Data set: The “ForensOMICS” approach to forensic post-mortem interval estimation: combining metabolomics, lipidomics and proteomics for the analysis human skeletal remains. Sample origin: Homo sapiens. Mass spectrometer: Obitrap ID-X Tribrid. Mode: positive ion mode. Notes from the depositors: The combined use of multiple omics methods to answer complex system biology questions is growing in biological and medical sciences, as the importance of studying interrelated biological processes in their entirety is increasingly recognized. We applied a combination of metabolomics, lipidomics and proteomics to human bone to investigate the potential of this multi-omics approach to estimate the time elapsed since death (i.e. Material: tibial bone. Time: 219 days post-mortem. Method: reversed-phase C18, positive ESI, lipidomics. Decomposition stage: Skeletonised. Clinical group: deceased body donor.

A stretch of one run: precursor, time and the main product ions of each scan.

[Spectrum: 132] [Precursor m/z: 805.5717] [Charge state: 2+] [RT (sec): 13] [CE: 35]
       m/e     height
   142.663          5
   155.620          6
   161.106          6
   162.131          6
   167.959          5
   173.463        100
   193.665          7
   221.085          7
   223.603          5
   251.319          7
   406.970          7
   410.910          6
   434.247          7
   449.906          6
   472.127          7
   526.251          6
   574.218          7
  1207.898          8

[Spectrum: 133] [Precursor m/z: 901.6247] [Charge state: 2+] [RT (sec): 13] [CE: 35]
       m/e     height
   147.344         15
   147.353         27
   147.363         37
   147.374         15
   147.383         14
   147.392         12
   153.236         11
   160.760         10
   161.953         11
   173.461        100
   181.384         11
   202.152         13
   243.553         12
   274.442         13
   343.328         13
   347.294         14
   379.736         13
   480.218         13
   595.543         13
   598.053         15
   605.105         12
   640.315         14
   666.547         13

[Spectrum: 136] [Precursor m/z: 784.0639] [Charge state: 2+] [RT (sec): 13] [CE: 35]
       m/e     height
   136.614          5
   139.271          6
   144.421          6
   155.418          6
   173.462        100
   191.783          7
   195.309          7
   220.100          7
   227.139          7
   231.706          6
   234.890          6
   235.583          8
   266.302          7
   277.793          8
   286.425          8
   355.804          7
   361.468          7
   775.858          9
   797.861          8
   908.960          8
  1012.266          9
  1522.057         13

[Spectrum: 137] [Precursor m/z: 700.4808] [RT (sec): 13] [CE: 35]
       m/e     height
    89.060        100
   101.981         30
   133.086         74
   177.113         52
   189.013         33
   220.102         37
   295.696         32
   476.054         32
   654.318         33

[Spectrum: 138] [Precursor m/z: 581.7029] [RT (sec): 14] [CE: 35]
       m/e     height
    74.941         70
   223.020         69
   230.132        100
   260.027         67
   462.434         84
   475.541         65

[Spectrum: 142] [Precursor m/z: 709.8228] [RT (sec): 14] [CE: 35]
       m/e     height
    89.060        100
    94.082         33
   133.087         69
   143.850         29
   177.113         65
   381.365         28
   496.273         43
   706.764         29

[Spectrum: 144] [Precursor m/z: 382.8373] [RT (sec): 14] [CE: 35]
       m/e     height
    68.998         10
   113.091         10
   115.075         17
   164.920        100
   209.157         12
   284.870         16
   371.095         12

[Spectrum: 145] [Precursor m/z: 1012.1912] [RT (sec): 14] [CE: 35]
       m/e     height
   117.866         54
   118.098         62
   130.072         80
   136.995         63
   137.005         66
   167.093         67
   191.209         74
   209.780         74
   229.291         75
   246.256         89
   328.745         81
   490.848         87
   851.788        100

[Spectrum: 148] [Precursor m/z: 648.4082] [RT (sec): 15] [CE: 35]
       m/e     height
    86.896         83
    95.987         74
   101.849         79
   174.168         80
   220.215         95
   317.868         92
   410.413         85
   451.314         86
   471.551        100
   524.221         90
   547.106         96

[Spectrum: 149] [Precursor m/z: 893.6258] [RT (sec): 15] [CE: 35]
       m/e     height
   106.901         52
   121.845         62
   133.086         83
   182.206         69
   184.090         76
   291.920         94
   298.968        100
   336.851         96
   471.460         87
   492.486         94
   617.099         90

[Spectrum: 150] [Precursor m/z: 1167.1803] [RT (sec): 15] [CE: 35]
       m/e     height
   190.007        100
   282.857         72
   410.681         76
   428.218         71
   454.470         83
   474.220         75
   485.752         73

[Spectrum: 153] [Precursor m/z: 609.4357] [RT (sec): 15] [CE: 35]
       m/e     height
    79.647         27
    84.265         24
    89.060         35
    95.205         32
   134.270         26
   173.456        100
   173.466        100
   326.047         32
   438.327         30

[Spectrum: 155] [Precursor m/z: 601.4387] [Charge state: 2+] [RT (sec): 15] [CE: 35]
       m/e     height
   115.423          8
   118.153          8
   120.074          8
   130.589          8
   132.194          8
   133.086         44
   173.457        100
   173.467         34
   177.112         30
   180.940         10
   231.620         12
   248.738         13
   264.757         10
   285.259         12
   304.684         11
   306.625         14
   313.871         11
   490.538         14
   575.117         13
   610.982         14
   949.534         13
  1168.551         13

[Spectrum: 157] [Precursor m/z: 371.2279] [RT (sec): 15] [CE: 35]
       m/e     height
    71.085         64
   101.059         88
   111.044        100
   147.065         72
   164.921         84
   205.805         68
   238.111         62
   251.968         59
   332.111         79

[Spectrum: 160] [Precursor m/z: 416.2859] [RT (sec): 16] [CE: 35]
       m/e     height
    77.440         11
    82.569         10
    83.668         10
    87.216         11
    95.602         13
   102.765         12
   110.461         10
   119.270         10
   133.086         14
   173.462        100
   244.669         10
   283.233         10
   303.570         11

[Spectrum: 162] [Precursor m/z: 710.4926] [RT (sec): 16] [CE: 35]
       m/e     height
    89.060        100
   108.903         22
   143.873         25
   160.008         29
   171.864         25
   336.038         32
   673.201         26
   677.931         24

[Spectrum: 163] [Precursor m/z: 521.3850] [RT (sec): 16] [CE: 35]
       m/e     height
    79.063         41
    89.059        100
   101.100         29
   104.072         29
   111.092         31
   133.085         69
   154.944         33
   164.920         61
   190.952         32
   193.959         31
   195.080         30
   231.010         36
   235.188         44
   331.283         32
   458.969         28
   470.510         34
   514.877         33

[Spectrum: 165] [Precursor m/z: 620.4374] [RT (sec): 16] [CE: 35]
       m/e     height
    89.060         44
   133.085         27
   164.919         15
   233.190         16
   277.215         29
   433.906         13
   507.693         15
   603.410         36
   620.441        100

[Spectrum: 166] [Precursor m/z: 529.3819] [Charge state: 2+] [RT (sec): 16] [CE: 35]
       m/e     height
   112.448          6
   113.132          7
   133.086          9
   173.455         44
   173.464        100
   177.111         10
   185.861          9
   280.005          9
   480.756         10
   490.860          9
   976.808         10

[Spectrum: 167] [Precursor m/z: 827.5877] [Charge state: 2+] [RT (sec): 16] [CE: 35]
       m/e     height
   159.506          9
   162.874          7
   173.459        100
   177.180         10
   181.705         10
   279.027         10
   306.476         10
   321.711         11
  1251.545         13
  1617.659         11

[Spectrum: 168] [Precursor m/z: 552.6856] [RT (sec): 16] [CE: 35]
       m/e     height
    89.059        100
   147.940         50
   273.157         53
   530.990         47

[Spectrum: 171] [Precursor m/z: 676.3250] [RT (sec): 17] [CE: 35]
       m/e     height
    89.060        100
   177.112         78
   463.301         79
   562.107         87

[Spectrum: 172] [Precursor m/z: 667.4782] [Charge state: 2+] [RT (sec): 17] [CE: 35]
       m/e     height
   120.563          5
   126.485          5
   132.207          6
   133.086          9
   139.001          5
   151.165          8
   167.275          8
   173.460        100
   182.801          7
   183.314          6
   188.471          8
   189.072          7
   211.642          6
   229.911          8
   323.564          8
   410.541          8
   485.687          8
   669.416         13
   768.352          8
  1091.485          8
  1095.896          8
  1188.979         10

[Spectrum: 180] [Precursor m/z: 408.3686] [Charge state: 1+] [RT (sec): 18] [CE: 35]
       m/e     height
   192.249        100
   229.214         76
   315.911         79
   332.820         82

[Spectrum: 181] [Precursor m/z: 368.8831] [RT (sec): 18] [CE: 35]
       m/e     height
    95.069         14
    97.910         11
   147.115         10
   164.920        100
   230.148         10
   232.908         22
   238.139         11
   268.701         14
   300.835         26

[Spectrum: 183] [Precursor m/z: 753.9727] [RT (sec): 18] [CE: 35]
       m/e     height
    85.876         32
    87.044         61
    89.059         83
    91.970         43
    98.964         44
   132.142         54
   133.086         58
   170.809         71
   211.212        100
   235.049         74
   391.145         88
   395.957         97
   427.722         85
   427.958         92
   451.501         95
   456.051         90
   588.507         87
   656.859         88

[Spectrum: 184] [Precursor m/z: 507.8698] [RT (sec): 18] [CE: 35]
       m/e     height
    73.028         49
    79.879         44
    89.059         95
   133.086        100
   145.084         41
   294.137         48

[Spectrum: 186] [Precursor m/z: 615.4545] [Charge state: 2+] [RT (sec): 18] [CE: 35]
       m/e     height
   118.192         10
   122.412          9
   122.718         10
   126.615         11
   127.379          9
   132.930         11
   133.086         16
   157.568         10
   173.457        100
   173.467         36
   205.897         16
   215.763         15
   229.086         16
   265.770         14
   329.161         13
   340.351         14
   795.550         16
  1053.286         17

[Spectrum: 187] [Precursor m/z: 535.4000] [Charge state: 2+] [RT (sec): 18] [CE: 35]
       m/e     height
   120.166         10
   132.945         11
   133.085         37
   133.341         11
   144.314         13
   147.340         27
   147.350         27
   147.360         47
   147.370         25
   147.379         13
   157.637         11
   165.047         12
   173.459        100
   185.855         11
   193.693         14
   213.302         14
   255.840         14
   258.041         17
   261.425         15
   436.833         16
   537.338         18
   698.244         16
   967.754         19
   987.260         18

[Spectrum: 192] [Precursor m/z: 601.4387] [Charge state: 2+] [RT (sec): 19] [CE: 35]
       m/e     height
   115.620          4
   116.245          4
   117.091          6
   123.576          5
   123.596          6
   128.771          6
   133.085         24
   134.089          8
   138.861          7
   157.284          6
   173.460        100
   177.111         10
   288.127          8
   334.442          7
   335.793          7
   341.583          7
   371.769          8
   388.860          8
   417.258          9
   897.207         10

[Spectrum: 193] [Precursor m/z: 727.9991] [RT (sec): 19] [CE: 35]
       m/e     height
    89.060        100
    98.964         42
   196.894         51
   223.095         42
   247.124         40
   251.127         49
   256.943         51
   529.114         48
   654.841         45
   700.809         41

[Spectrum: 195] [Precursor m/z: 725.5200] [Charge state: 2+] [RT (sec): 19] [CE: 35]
       m/e     height
   126.855          5
   130.089          5
   133.085         33
   134.089          7
   136.182          4
   155.507          5
   173.463        100
   177.112         16
   238.024          6
   265.167          6
   274.690          5
   341.342          7
   342.346          6
   439.181          7
   458.803          8
   601.848          6
   718.008          7
  1343.935          7
  1411.705          7

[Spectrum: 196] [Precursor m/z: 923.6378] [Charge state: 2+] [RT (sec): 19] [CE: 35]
       m/e     height
   148.723          5
   158.194          5
   161.734          5
   165.488          8
   173.462        100
   182.242          7
   195.996          6
   221.138          6
   222.830          6
   245.691          6
   449.205          6
   492.101          7
   697.663          6
   804.055          7

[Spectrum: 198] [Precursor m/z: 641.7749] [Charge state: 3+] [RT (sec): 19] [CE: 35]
       m/e     height
   170.283          7
   173.462        100
   177.112          9
   181.561          8
   192.285          7
   207.650          7
   221.138         12
   229.890          8
   234.182          8
   241.216         10
   247.661          8
   265.164          8
   276.875          8
   290.082          7
   307.113          9
   321.262          7
   378.480         10
   389.354          9
   397.387          8
   413.236          9
   439.487          7
   460.334          8
   471.046          9
   506.257          8
   544.945          9
   646.437          8
   804.950         10
  1110.454          9

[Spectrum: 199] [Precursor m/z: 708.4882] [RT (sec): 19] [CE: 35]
       m/e     height
   204.121         19
   212.863         17
   383.143         28
   400.238         17
   438.676         17
   439.206         48
   446.546         17
   495.270         81
   551.330         32
   607.393         25
   663.459         60
   691.468         23
   708.497        100

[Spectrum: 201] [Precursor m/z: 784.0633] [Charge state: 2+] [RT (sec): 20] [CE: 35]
       m/e     height
   133.086         17
   136.565         11
   148.609         13
   160.810         13
   168.753         14
   173.456        100
   173.466         90
   203.335         14
   216.598         16
   264.412         15
   283.676         14
   285.366         15
   322.133         14
   322.157         17
   369.547         16
   645.494         17
   965.178         18
  1292.887         18
  1522.048         30

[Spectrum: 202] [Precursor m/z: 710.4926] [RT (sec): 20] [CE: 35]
       m/e     height
    87.044         28
    89.060        100
   133.086         46
   180.864         26
   181.861         30
   450.943         26
   511.981         28
   520.393         29

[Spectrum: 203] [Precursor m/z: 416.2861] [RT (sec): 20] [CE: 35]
       m/e     height
    69.023         51
    89.059        100
   133.085         90
   139.173         53
   151.019         56
   175.168         51
   177.160         55
   252.897         60
   328.978         55

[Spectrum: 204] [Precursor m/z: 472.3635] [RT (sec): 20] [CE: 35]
       m/e     height
    89.059        100
    94.028         76
   163.164         71
   367.724         89
   431.463         92

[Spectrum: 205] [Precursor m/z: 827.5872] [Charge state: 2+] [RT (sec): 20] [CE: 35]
       m/e     height
   137.753         10
   147.341         16
   147.350         26
   147.360         46
   147.369         21
   147.379         17
   154.642         10
   162.800         13
   169.441         11
   169.891         11
   173.460        100
   177.518         12
   204.504         12
   209.043         14
   209.909         11
   239.653         12
   243.904         13
   263.494         12
   346.844         13
   500.540         13
   595.098         15
   728.651         13

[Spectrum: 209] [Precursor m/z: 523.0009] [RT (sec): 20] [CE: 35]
       m/e     height
    86.054         70
    89.059        100
   133.086         69
   136.890         72
   174.889         72
   181.041         67
   260.775         85
   490.742         88

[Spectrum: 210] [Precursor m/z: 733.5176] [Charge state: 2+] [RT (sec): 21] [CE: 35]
       m/e     height
   173.455         56
   173.465        100
   182.035         10
   218.140         10
   218.894         10
   258.834         13
   270.453         12
   280.014         10
   323.324         11
   735.552         16

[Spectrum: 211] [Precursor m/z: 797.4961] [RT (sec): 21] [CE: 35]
       m/e     height
   106.857         60
   112.032         66
   133.086         74
   135.975         73
   141.008         65
   154.068         77
   158.953         67
   186.136         75
   197.051         82
   229.820         88
   275.983        100
   348.309         98
   520.061         97

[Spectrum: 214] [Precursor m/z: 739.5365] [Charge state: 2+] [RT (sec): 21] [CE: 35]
       m/e     height
   127.517          5
   128.855          5
   132.067          5
   133.086          5
   134.178          5
   141.221          5
   150.018          6
   173.459        100
   182.039          6
   221.394          7
   226.141          7
   246.125          6
   250.323          7
   258.226          8
   278.232          6
   313.078          7
   393.198          7
   417.553          8
   452.632          8
   763.575          9
   877.173          7
   918.340          8
  1142.039          8

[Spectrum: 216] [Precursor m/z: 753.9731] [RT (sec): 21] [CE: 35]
       m/e     height
    89.059         59
    98.928         54
   104.134         48
   123.159         58
   124.877         58
   133.086         68
   192.820         83
   288.916         76
   300.835         76
   305.259         89
   315.394         81
   352.694         78
   455.926         99
   615.761        100

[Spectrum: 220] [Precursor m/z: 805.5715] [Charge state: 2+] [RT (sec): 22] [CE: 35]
       m/e     height
   135.266          6
   139.423          6
   152.199          6
   158.012          6
   173.347          7
   173.416          6
   173.459        100
   184.090          8
   187.061          8
   210.296          8
   532.382          8
   534.295          7
   625.165          8
   640.853          9
   763.117          8
   858.075          9
   900.397          9
   920.507          9
  1003.685          9
  1474.537         11
  1542.789          8

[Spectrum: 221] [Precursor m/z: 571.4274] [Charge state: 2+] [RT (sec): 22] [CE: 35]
       m/e     height
   119.737          6
   122.758          6
   122.896          6
   133.085         39
   133.791          6
   164.135          8
   164.921         14
   171.917          8
   173.457        100
   173.466         53
   177.112         11
   178.115         11
   184.537          7
   221.138          9
   223.508          8
   224.437         10
   316.881         10
   371.227         10
   372.232         13
   373.233         20
   555.438         25
   765.980          9
   792.457          8

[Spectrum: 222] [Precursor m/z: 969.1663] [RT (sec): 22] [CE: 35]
       m/e     height
   133.086         61
   162.169         61
   174.893         71
   244.868         75
   531.744         83
   942.567        100
   943.636         90

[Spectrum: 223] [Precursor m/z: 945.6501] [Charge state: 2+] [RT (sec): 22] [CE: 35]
       m/e     height
   162.008         20
   173.455         42
   173.465        100
   175.477         15
   187.382         17
   214.115         18
   253.623         21
   321.684         21
   437.269         24
   468.581         25
  1238.721         25

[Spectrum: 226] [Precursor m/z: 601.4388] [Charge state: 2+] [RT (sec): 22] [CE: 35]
       m/e     height
   112.912          5
   113.060          5
   114.816          5
   133.085         34
   135.416          6
   139.688          7
   148.076          8
   148.728          7
   150.653          7
   173.461        100
   177.112         18
   210.202          8
   213.102          8
   277.448          8
   324.156          9
   364.975          9
   603.412         11
  1023.416         11
  1191.866         10

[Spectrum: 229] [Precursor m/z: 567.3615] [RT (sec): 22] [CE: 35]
       m/e     height
    89.059        100
    99.109         48
   137.833         46
   177.112         52
   531.766         58
